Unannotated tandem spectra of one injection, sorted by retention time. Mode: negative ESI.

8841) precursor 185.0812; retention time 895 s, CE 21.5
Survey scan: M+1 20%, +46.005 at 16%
[
(115.1193, 9)
(123.0798, 12)
(125.0958, 23)
(140.8988, 50)
(141.0909, 100)
(156.8938, 79)
(185.0813, 81)
]

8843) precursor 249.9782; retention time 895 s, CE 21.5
[
(53.4897, 11)
(56.0344, 11)
(62.7245, 11)
(70.4258, 100)
(88.5851, 14)
(92.5547, 16)
(92.7927, 12)
(103.9187, 19)
]

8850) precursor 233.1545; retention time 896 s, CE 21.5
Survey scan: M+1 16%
[
(83.0484, 1)
(88.9554, 1)
(100.9246, 1)
(159.0652, 2)
(188.9421, 2)
(233.1542, 100)
]

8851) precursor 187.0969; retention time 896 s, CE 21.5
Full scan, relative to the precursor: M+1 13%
[
(68.9985, 1)
(125.0959, 44)
(126.0992, 3)
(142.8974, 8)
(143.8978, 8)
(158.8922, 10)
(159.8929, 13)
(169.0864, 3)
(187.0969, 100)
]

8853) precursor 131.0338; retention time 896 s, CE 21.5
[
(52.9365, 8)
(70.9246, 13)
(70.9266, 11)
(70.9307, 33)
(85.0643, 19)
(87.0436, 64)
(91.0089, 8)
(99.9243, 33)
(113.9250, 100)
(131.0338, 25)
]

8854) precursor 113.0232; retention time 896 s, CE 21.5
[
(68.9943, 100)
]

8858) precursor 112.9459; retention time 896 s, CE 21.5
[
(68.9943, 100)
]

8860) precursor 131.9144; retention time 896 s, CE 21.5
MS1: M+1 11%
[
(99.9244, 8)
(100.9321, 5)
(115.9194, 100)
]

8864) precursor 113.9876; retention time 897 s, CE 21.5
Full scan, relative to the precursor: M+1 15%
[
(59.0486, 3)
(68.9943, 100)
(69.9976, 89)
(70.9125, 14)
(97.9300, 20)
(113.9875, 17)
]

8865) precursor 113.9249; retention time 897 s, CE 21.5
[
(59.0488, 3)
(68.9943, 78)
(69.9976, 74)
(97.9301, 12)
(109.9234, 2)
(113.9249, 100)
]

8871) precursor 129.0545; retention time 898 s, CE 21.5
[
(50.4428, 19)
(50.7774, 19)
(77.8109, 19)
(85.0281, 100)
(92.7918, 20)
(93.1601, 23)
(97.2660, 56)
(99.9245, 64)
]

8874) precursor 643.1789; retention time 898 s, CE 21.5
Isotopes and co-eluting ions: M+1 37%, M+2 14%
[
(60.9259, 5)
(100.9322, 18)
(115.9194, 49)
(155.1130, 5)
(158.9745, 100)
(301.9330, 5)
]

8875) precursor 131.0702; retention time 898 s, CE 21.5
[
(82.1032, 9)
(85.0645, 30)
(87.0438, 63)
(99.1128, 9)
(99.9244, 38)
(113.9249, 100)
(131.0702, 51)
]

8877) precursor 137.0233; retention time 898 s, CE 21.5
[
(93.0332, 100)
(108.0204, 35)
(137.0236, 93)
]

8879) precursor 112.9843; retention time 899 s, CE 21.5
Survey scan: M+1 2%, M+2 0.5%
[
(68.9943, 100)
(112.9842, 9)
]

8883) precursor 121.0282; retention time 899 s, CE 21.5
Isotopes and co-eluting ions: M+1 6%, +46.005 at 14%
[
(62.9215, 2)
(94.0281, 5)
(95.0431, 2)
(121.0282, 100)
]

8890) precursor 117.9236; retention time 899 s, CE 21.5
[
(71.0194, 4)
(99.9244, 60)
(100.9246, 9)
(101.9228, 3)
(117.9273, 100)
]

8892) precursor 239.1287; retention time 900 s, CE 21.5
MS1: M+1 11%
[
(101.0593, 14)
(112.9841, 14)
(154.0629, 19)
(195.1385, 100)
(223.0279, 33)
(239.1293, 35)
]

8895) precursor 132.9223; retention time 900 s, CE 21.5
[
(100.9323, 5)
(115.9194, 100)
(116.9194, 4)
(132.9222, 19)
]

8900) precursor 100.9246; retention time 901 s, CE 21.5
[
(63.8998, 2)
(100.9246, 100)
]

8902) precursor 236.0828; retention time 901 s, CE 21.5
[
(91.9302, 16)
(103.9187, 27)
(135.9924, 14)
(145.9302, 10)
(174.0088, 24)
(176.0241, 75)
(178.0401, 100)
(236.0830, 23)
]

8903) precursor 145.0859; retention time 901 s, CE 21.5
[
(83.0488, 6)
(99.0801, 3)
(99.9244, 5)
(100.9322, 41)
(101.0595, 6)
(101.9324, 5)
(115.9194, 100)
(116.9194, 12)
(116.9272, 4)
(145.0857, 3)
]

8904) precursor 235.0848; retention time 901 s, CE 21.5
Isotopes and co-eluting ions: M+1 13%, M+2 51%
[
(77.0248, 18)
(89.9241, 24)
(90.9320, 48)
(103.9188, 29)
(106.9272, 28)
(128.9843, 22)
(145.0156, 100)
(146.9588, 76)
(173.0117, 24)
(178.0403, 18)
]

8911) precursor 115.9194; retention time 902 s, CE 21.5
[
(99.9243, 11)
(115.9194, 100)
]

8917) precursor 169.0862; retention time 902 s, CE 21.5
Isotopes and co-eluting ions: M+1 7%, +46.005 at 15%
[
(70.0685, 30)
(71.0487, 9)
(81.0437, 3)
(89.0884, 3)
(97.0643, 7)
(125.0596, 7)
(125.0960, 100)
(126.0996, 3)
(169.0860, 40)
]

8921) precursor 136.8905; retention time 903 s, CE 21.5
[
(55.0131, 4)
(71.0854, 23)
(93.0331, 26)
(136.8905, 100)
]

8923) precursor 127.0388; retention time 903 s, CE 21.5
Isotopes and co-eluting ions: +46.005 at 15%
[
(79.0044, 35)
(83.0487, 100)
(91.0617, 34)
(98.9254, 32)
(108.0155, 37)
(127.0391, 64)
]

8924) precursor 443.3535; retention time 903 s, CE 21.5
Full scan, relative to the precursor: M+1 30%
[
(106.1298, 2)
(107.1175, 2)
(192.8159, 2)
(443.3531, 100)
]

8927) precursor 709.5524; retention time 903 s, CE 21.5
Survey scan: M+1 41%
[
(241.2171, 30)
(288.2928, 100)
(438.2628, 7)
(709.5522, 42)
]

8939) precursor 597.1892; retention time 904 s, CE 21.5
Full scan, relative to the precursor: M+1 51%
[
(100.9323, 17)
(112.9841, 10)
(115.9193, 41)
(154.9844, 4)
(158.9746, 100)
(292.7152, 4)
(293.2081, 5)
(380.4113, 4)
(481.0464, 5)
]

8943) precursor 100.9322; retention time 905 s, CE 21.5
[
(99.9244, 37)
(100.9016, 1)
(100.9246, 34)
(100.9322, 100)
(100.9668, 1)
(101.0227, 1)
]

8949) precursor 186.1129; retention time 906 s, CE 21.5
[
(70.8917, 16)
(110.0376, 3)
(125.0959, 67)
(142.8969, 13)
(158.8916, 20)
(172.0172, 2)
(186.1126, 100)
]

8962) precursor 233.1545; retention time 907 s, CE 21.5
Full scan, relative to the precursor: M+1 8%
[
(66.0371, 1)
(83.0488, 1)
(97.0644, 2)
(188.9415, 2)
(200.9397, 1)
(233.1541, 100)
]

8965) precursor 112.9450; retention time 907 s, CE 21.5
[
(68.9943, 100)
]

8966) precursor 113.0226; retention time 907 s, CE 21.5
[
(68.9942, 100)
]

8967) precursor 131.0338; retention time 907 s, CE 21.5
[
(56.0782, 7)
(61.9239, 8)
(85.0643, 25)
(87.0437, 67)
(98.9377, 10)
(99.9243, 40)
(113.9248, 100)
(131.0333, 17)
]

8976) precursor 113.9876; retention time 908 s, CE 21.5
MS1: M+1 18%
[
(57.0331, 2)
(59.0486, 4)
(68.9942, 100)
(69.9976, 83)
(70.0109, 15)
(97.9298, 16)
(113.9876, 15)
]

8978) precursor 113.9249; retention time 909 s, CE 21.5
[
(59.0488, 2)
(68.9942, 68)
(69.9976, 61)
(97.9299, 12)
(113.9249, 100)
]

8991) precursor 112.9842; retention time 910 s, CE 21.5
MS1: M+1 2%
[
(68.9943, 100)
(112.9843, 9)
]

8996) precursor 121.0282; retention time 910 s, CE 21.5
[
(68.9573, 34)
(68.9616, 26)
(72.9631, 2)
(83.0108, 2)
(84.9756, 2)
(94.0284, 5)
(121.0282, 100)
]

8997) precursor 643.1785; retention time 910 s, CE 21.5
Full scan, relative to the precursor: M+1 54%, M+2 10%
[
(100.9321, 18)
(100.9490, 3)
(115.9193, 56)
(144.0589, 3)
(158.9745, 100)
(180.8848, 3)
(218.9049, 3)
(304.8210, 3)
(329.8312, 3)
(331.1114, 3)
(460.1369, 3)
]

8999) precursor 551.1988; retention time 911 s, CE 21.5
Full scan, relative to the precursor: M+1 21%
[
(68.9943, 12)
(68.9974, 2)
(71.0514, 11)
(112.9843, 100)
(142.1817, 2)
(237.2971, 2)
]

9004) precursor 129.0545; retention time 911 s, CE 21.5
[
(84.9371, 28)
(85.0281, 76)
(99.9245, 100)
(101.0228, 26)
]

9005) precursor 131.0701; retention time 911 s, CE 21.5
[
(85.0645, 19)
(87.0438, 32)
(98.9378, 7)
(99.9243, 40)
(111.9149, 5)
(113.9249, 100)
(131.0703, 29)
]

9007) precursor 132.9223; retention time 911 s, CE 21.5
[
(100.9322, 7)
(115.9194, 100)
(116.9197, 5)
(132.9222, 20)
]

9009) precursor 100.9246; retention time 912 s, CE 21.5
[
(83.9295, 2)
(100.9246, 100)
]

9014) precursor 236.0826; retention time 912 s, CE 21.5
[
(91.9300, 19)
(103.9191, 20)
(107.9251, 9)
(112.9850, 9)
(135.9927, 13)
(174.0090, 28)
(176.0246, 82)
(178.0401, 100)
(236.0833, 20)
]

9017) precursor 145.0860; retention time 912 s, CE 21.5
[
(71.0167, 2)
(71.0208, 4)
(83.0489, 4)
(99.9244, 5)
(100.9322, 63)
(101.0595, 3)
(101.9323, 7)
(115.9194, 100)
(116.9195, 10)
(116.9272, 4)
(145.0859, 3)
]

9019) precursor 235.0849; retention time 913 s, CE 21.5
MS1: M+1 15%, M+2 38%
[
(69.0121, 46)
(69.0163, 100)
(89.9242, 5)
(90.9321, 18)
(103.9185, 12)
(106.9266, 11)
(128.9838, 8)
(145.0154, 38)
(146.9587, 13)
(159.8831, 7)
(173.0109, 8)
(178.0402, 6)
]

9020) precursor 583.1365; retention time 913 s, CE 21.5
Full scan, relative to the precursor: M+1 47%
[
(100.9320, 44)
(102.0163, 14)
(110.9831, 15)
(111.0079, 16)
(115.9191, 89)
(144.9225, 100)
(212.9411, 19)
(390.4069, 17)
]

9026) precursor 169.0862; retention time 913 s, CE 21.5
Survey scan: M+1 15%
[
(71.0487, 9)
(78.0555, 3)
(97.0644, 4)
(125.0593, 8)
(125.0959, 100)
(126.1000, 3)
(169.0862, 40)
]

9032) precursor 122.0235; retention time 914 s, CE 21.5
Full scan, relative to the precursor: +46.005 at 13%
[
(70.0695, 58)
(94.0285, 29)
(122.0234, 100)
]

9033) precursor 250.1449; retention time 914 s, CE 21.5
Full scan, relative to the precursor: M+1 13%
[
(103.9189, 3)
(134.9863, 6)
(160.1556, 2)
(204.9803, 3)
(250.1449, 100)
]

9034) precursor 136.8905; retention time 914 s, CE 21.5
[
(93.0333, 25)
(99.1118, 3)
(108.0199, 4)
(136.8905, 100)
]

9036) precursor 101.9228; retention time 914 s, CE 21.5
[
(57.0332, 5)
(71.0499, 16)
(72.9065, 3)
(74.0232, 4)
(99.9243, 100)
(101.9227, 67)
]

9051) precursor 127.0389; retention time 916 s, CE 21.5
[
(55.8503, 23)
(78.7608, 23)
(83.0488, 100)
(97.2659, 85)
(127.0390, 55)
]

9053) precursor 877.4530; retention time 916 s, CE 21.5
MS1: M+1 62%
[
(261.1251, 7)
(373.2412, 7)
(523.2177, 12)
(525.2257, 38)
(535.2132, 15)
(541.2187, 14)
(569.2170, 100)
(579.2028, 51)
(785.4448, 70)
(877.4428, 13)
]

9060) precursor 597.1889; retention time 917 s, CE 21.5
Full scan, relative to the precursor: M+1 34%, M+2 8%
[
(100.9323, 19)
(105.0841, 3)
(112.9843, 15)
(115.9193, 39)
(158.9746, 100)
(325.2376, 3)
(390.9307, 4)
]

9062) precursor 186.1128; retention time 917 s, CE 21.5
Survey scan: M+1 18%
[
(59.0217, 3)
(125.0959, 61)
(142.8968, 12)
(158.8925, 14)
(186.1127, 100)
]

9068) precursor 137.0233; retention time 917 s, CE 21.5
[
(68.3225, 10)
(70.4445, 20)
(70.4487, 51)
(93.0332, 64)
(137.0233, 100)
]

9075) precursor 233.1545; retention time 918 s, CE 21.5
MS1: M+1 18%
[
(70.9263, 2)
(70.9305, 3)
(83.0484, 1)
(188.9419, 1)
(233.1542, 100)
]

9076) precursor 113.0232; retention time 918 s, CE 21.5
[
(68.9943, 100)
]

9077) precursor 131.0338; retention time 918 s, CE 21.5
[
(85.0646, 22)
(87.0438, 47)
(99.9244, 31)
(113.9251, 100)
(116.9472, 8)
(116.9571, 8)
(117.8438, 9)
(131.0337, 19)
]

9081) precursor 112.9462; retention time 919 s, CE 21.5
[
(68.9943, 100)
]

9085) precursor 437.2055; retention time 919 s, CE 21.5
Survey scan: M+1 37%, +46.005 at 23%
[
(53.0094, 6)
(68.9943, 12)
(71.8892, 5)
(112.9842, 100)
(149.8945, 5)
(200.0275, 5)
(314.7438, 6)
(338.8391, 5)
]

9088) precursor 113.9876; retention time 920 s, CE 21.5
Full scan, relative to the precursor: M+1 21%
[
(50.9897, 2)
(59.0487, 3)
(68.9943, 100)
(69.9976, 94)
(73.0401, 2)
(97.9300, 17)
(113.9875, 19)
]

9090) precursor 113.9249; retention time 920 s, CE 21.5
[
(59.0488, 3)
(68.9943, 87)
(69.9976, 62)
(97.9298, 10)
(113.9250, 100)
]

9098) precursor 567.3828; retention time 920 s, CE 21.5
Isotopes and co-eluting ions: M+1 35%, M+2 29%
[
(63.0405, 2)
(63.0440, 6)
(66.9139, 1)
(73.9521, 1)
(154.0447, 1)
(225.0678, 3)
(521.3409, 13)
(567.3821, 100)
]

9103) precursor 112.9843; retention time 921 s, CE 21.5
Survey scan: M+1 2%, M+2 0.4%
[
(68.9943, 100)
(112.9843, 10)
]

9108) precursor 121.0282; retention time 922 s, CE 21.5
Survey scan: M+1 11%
[
(60.3240, 2)
(63.6431, 2)
(70.1734, 20)
(94.0285, 5)
(121.0282, 100)
]

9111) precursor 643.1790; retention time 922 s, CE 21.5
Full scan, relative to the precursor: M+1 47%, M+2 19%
[
(55.0362, 4)
(71.0490, 15)
(71.0533, 8)
(100.9325, 18)
(115.9194, 51)
(116.9273, 4)
(158.9744, 100)
(210.0977, 4)
(326.8950, 4)
]

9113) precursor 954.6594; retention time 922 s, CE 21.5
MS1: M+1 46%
[
(277.2172, 38)
(279.2330, 44)
(474.2632, 3)
(736.4932, 100)
]

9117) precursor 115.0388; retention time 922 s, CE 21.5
[
(59.0124, 3)
(68.9943, 27)
(75.0875, 3)
(97.9243, 3)
(97.9296, 14)
(99.9244, 100)
(100.8743, 3)
(115.0386, 3)
]

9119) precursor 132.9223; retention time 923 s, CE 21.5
[
(100.9322, 7)
(115.9194, 100)
(116.9195, 6)
(132.9222, 21)
]

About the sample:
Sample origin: Solanum lycopersicum
Acquired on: Thermo Q Exactive Plus Orbitrap
Study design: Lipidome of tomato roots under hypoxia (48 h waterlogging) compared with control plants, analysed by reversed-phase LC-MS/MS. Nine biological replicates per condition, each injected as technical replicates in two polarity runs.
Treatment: hypoxia (48 h waterlogging)
Strain: Moneymaker
Method: C30 reversed phase, negative mode
Material: roots
Extract: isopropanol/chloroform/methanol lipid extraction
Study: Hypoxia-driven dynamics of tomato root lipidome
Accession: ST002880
